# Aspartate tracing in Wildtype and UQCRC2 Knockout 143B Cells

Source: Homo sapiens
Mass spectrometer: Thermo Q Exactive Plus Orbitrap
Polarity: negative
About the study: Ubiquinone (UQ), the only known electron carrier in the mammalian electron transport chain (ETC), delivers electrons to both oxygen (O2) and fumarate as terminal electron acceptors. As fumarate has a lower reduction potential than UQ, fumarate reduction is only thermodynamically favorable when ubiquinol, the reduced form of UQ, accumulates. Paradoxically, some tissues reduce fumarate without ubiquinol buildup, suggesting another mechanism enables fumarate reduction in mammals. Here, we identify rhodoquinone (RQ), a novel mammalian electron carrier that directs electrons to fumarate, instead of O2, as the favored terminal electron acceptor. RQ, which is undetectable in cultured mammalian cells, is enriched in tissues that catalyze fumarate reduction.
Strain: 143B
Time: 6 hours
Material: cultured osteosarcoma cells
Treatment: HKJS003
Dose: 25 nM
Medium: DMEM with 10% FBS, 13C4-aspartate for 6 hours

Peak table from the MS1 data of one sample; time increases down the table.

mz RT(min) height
121.039 3.75 2.5e5
116.927 3.75 2.2e5
187.060 3.75 2.9e4
167.053 3.75 2.5e4
157.058 3.75 2.5e4
175.061 3.75 2.4e4
144.055 3.75 2.4e4
137.034 3.77 7.5e4
138.055 3.77 6.4e4
135.986 3.77 3.8e4
201.076 3.77 2.6e4
156.110 3.77 2.4e4
91.021 3.80 2.3e5
90.008 3.80 2.1e5
108.020 3.80 4.9e4
345.126 3.80 3.6e4
186.157 3.80 3.1e4
201.149 3.80 2.7e4
350.017 3.80 2.5e4
93.044 3.80 2.4e4
139.111 3.80 2.4e4
166.050 3.82 8.5e4
131.089 3.82 3.6e4
156.138 3.82 3.1e4
142.094 3.82 3.0e4
105.934 3.82 2.9e4
79.956 3.82 2.9e4
165.091 3.82 2.6e4
97.064 3.82 2.4e4
80.964 3.85 2.1e5
82.040 3.85 4.0e4
122.060 3.85 3.5e4
125.899 3.87 3.6e4
117.927 3.87 3.6e4
99.080 3.87 3.2e4
251.032 3.87 2.6e4
96.976 3.89 3.1e4
134.994 3.89 2.4e4
153.091 3.92 1.6e5
145.050 3.92 9.5e4
191.081 3.92 9.1e4
152.001 3.92 7.4e4
121.051 3.92 5.0e4
124.050 3.92 4.0e4
178.902 3.92 2.8e4
141.018 3.92 2.6e4
198.112 3.92 2.6e4
213.043 3.92 2.5e4
166.086 3.92 2.3e4
90.008 3.94 1.9e5
157.131 3.94 6.7e4
236.870 3.94 2.5e4
150.091 3.94 2.4e4
93.030 3.97 2.8e4
186.120 3.97 2.6e4
157.186 3.97 2.4e4
157.115 3.99 7.8e4
186.157 3.99 3.5e4
112.998 3.99 2.8e4
157.110 3.99 2.7e4
145.013 4.02 6.9e4
125.899 4.02 4.9e4
255.214 4.02 3.0e4
99.924 4.02 2.4e4
91.021 4.04 2.4e5
156.110 4.04 2.7e4
355.097 4.06 5.0e4
146.965 4.06 4.8e4
116.933 4.06 2.6e4
239.871 4.06 2.6e4
127.002 4.06 2.4e4
252.087 4.09 6.2e4
81.044 4.09 4.2e4
124.050 4.09 2.9e4
237.870 4.09 2.6e4
74.992 4.09 2.3e4
154.946 4.11 5.2e4
105.044 4.11 3.5e4
179.055 4.11 3.3e4
143.914 4.11 2.5e4
284.061 4.12 2.8e4
116.927 4.14 2.2e5
91.021 4.14 2.2e5
206.046 4.14 8.4e4
134.046 4.14 7.4e4
377.141 4.14 6.4e4
221.104 4.14 3.0e4
237.133 4.14 2.6e4
172.957 4.16 6.6e4
272.125 4.16 4.0e4
162.022 4.16 3.8e4
214.189 4.16 3.6e4
141.018 4.16 2.7e4
179.034 4.16 2.6e4
112.998 4.16 2.6e4
283.280 4.16 2.6e4
220.100 4.19 2.2e5
192.032 4.19 1.6e5
157.115 4.19 7.0e4
136.990 4.19 4.0e4
114.935 4.19 3.7e4
208.097 4.19 2.9e4
105.033 4.19 2.9e4
240.870 4.19 3.9e4
201.087 4.21 7.1e4
84.989 4.21 3.1e4
140.034 4.21 2.6e4
126.018 4.21 2.4e4
125.899 4.23 5.4e4
159.029 4.23 3.0e4
187.060 4.23 2.7e4
201.076 4.23 2.5e4
155.034 4.23 2.5e4
108.020 4.28 4.3e4
177.091 4.28 2.8e4
236.059 4.31 6.6e4
191.107 4.31 2.8e4
111.080 4.31 2.6e4
97.064 4.31 2.5e4
153.091 4.33 1.8e5
157.115 4.33 6.8e4
125.899 4.33 4.8e4
186.084 4.33 3.4e4
187.107 4.36 3.0e4
429.128 4.36 2.6e4
107.035 4.38 2.1e5
138.018 4.38 6.0e4
125.034 4.38 3.4e4
201.076 4.38 3.0e4
217.996 4.38 2.9e4
227.092 4.38 2.7e4
120.044 4.38 2.5e4
83.024 4.40 1.8e5
118.040 4.40 5.7e4
121.051 4.40 5.6e4
134.035 4.40 5.2e4
148.050 4.40 5.1e4
81.044 4.40 5.1e4
124.050 4.40 4.8e4
82.040 4.40 4.2e4
105.044 4.40 3.9e4
111.007 4.40 3.5e4
151.983 4.40 3.3e4
139.111 4.40 2.9e4
134.864 4.43 5.1e4
108.020 4.43 4.8e4
142.094 4.43 2.5e4
225.112 4.43 2.4e4
558.310 4.43 2.3e4
278.041 4.43 2.8e4
274.023 4.45 3.8e4
493.134 4.45 3.6e4
544.294 4.46 5.2e4
104.016 4.48 1.4e5
152.070 4.48 3.4e4
127.013 4.48 3.0e4
240.072 4.48 2.8e4
180.991 4.48 2.6e4
344.024 4.48 2.4e4
184.061 4.48 2.3e4
218.091 4.50 2.4e5
218.113 4.50 1.8e5
219.100 4.50 1.5e5
218.071 4.50 5.5e4
218.136 4.50 5.4e4
217.999 4.50 5.3e4
241.088 4.50 3.5e4
72.008 4.50 3.5e4
84.950 4.50 3.1e4
107.024 4.50 2.9e4
381.202 4.50 2.3e4
195.102 4.50 2.3e4
98.023 4.52 2.0e5
226.088 4.52 7.9e4
114.935 4.52 5.1e4
530.279 4.52 3.4e4
119.033 4.52 3.4e4
399.057 4.52 2.7e4
91.039 4.52 2.5e4
549.173 4.53 3.3e4
444.203 4.55 1.1e5
456.235 4.55 5.1e4
489.163 4.55 3.3e4
256.058 4.55 7.4e4
678.294 4.55 2.7e4
352.068 4.55 2.4e4
91.021 4.57 2.5e5
87.044 4.57 2.0e5
318.028 4.57 1.6e5
73.028 4.57 1.4e5
321.080 4.57 7.5e4
316.080 4.57 6.5e4
114.018 4.57 6.4e4
338.062 4.57 5.6e4
89.042 4.57 3.8e4
103.997 4.57 3.2e4
467.181 4.57 2.9e4
133.086 4.57 2.5e4
640.278 4.58 3.1e4
475.169 4.60 8.5e4
